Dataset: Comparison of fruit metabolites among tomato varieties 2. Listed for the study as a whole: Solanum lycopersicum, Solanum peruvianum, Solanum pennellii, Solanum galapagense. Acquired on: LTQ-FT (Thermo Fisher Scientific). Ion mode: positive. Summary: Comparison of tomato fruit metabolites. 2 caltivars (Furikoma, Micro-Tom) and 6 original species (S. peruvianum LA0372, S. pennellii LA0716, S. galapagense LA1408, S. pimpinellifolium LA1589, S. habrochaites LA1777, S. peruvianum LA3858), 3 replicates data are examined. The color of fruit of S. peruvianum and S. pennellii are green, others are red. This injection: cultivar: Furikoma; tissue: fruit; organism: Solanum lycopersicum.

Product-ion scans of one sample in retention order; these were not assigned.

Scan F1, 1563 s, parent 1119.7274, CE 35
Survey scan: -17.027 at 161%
strong (>30%): 957.4108 1023.3495
medium (5-30%): 516.0647 1099.5818 974.5682

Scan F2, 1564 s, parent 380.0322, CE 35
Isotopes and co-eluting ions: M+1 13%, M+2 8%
strong (>30%): 311.9500

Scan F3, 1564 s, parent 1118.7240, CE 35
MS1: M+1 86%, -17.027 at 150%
strong (>30%): 1097.1675 1051.4901 1086.9325 744.5113
medium (5-30%): 1082.3884

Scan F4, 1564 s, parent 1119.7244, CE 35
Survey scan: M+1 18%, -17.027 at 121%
strong (>30%): 963.4634 1101.2765 1075.5779 666.1870 957.5260 863.5325 995.3689

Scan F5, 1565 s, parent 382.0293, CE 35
strong (>30%): 313.9247

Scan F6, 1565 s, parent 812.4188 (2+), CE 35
strong (>30%): 737.9317 737.0441 681.3869 680.5839
medium (5-30%): 789.3439 666.6444 794.6428 1167.4904 1165.4725 1166.4764

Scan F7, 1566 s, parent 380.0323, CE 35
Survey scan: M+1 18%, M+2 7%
strong (>30%): 311.8983

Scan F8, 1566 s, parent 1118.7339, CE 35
strong (>30%): 680.0807 762.4263 648.4498 1100.9397
medium (5-30%): 682.4524 779.6885

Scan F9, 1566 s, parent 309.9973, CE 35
strong (>30%): 282.0764 246.0285 267.9427 244.0300
medium (5-30%): 204.0933 202.0017 247.0244 177.0722 209.1381 245.1659

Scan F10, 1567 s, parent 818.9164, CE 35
strong (>30%): 786.6046 736.5148 680.0294 777.7990 778.4680
medium (5-30%): 801.4769 787.4853 744.4747 722.4612 737.3904

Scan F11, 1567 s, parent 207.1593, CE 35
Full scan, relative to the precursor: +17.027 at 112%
strong (>30%): 151.0199 133.0789 145.0909
medium (5-30%): 89.1095
weak (<5%): 189.1107 101.0830 191.1204

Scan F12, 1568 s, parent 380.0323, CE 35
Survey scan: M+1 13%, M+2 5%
strong (>30%): 311.9665

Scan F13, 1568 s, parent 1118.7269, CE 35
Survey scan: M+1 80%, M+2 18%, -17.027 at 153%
strong (>30%): 673.4791 1074.6877 1086.3960 795.4203 1018.6959

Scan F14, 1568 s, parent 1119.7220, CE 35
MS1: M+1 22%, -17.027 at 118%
strong (>30%): 957.3911 994.4346 777.3414 1101.1945
medium (5-30%): 617.3875

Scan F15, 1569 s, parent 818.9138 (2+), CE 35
strong (>30%): 786.6111 736.2343 777.7907 736.9667 1164.5112
medium (5-30%): 679.8320 680.5185 1165.5280 778.5649 801.1277

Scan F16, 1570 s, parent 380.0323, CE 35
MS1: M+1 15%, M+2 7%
strong (>30%): 311.9011

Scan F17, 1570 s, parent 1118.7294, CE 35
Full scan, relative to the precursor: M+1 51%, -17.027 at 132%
strong (>30%): 1103.2451 680.9727
medium (5-30%): 648.3214

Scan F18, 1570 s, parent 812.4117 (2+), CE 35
strong (>30%): 737.9232 737.0663 681.4484 680.5215 789.4904
medium (5-30%): 794.6858 1166.5958 723.9619 1167.5951 1165.6086

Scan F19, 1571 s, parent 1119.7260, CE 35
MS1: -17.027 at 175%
strong (>30%): 1103.3911

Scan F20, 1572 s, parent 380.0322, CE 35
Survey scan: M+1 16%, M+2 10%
strong (>30%): 311.8986

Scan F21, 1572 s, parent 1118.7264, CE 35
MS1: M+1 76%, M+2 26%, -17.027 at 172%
strong (>30%): 889.3975 1100.5979 868.0192 1082.8420
medium (5-30%): 486.3661

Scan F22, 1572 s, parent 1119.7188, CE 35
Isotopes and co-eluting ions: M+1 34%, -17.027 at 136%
strong (>30%): 946.5900 770.5685 1054.6238 485.2814
medium (5-30%): 910.3080

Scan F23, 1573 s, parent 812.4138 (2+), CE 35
strong (>30%): 737.9467 737.0862 681.4791 680.6938 789.4998
medium (5-30%): 794.6668 1166.4878 723.9733 667.1082 723.1342

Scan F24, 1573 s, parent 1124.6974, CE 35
strong (>30%): 1066.6455
medium (5-30%): 1106.6550 1065.7211 995.6213
weak (<5%): 1067.6173 1038.6617 1106.0518 1096.6848 899.5973

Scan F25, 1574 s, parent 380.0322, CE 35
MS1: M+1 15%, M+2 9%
strong (>30%): 311.9061

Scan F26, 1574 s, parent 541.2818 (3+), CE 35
strong (>30%): 736.4633
medium (5-30%): 491.3079 509.6443 525.6869
weak (<5%): 497.6741 679.7783 582.8173

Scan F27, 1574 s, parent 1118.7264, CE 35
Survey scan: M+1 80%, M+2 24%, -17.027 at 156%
strong (>30%): 1056.6943 1018.5703

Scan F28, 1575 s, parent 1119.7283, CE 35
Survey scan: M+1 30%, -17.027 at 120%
strong (>30%): 1101.2094

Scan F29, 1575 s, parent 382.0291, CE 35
strong (>30%): 313.9420

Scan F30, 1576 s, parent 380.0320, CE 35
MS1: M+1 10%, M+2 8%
strong (>30%): 311.9155
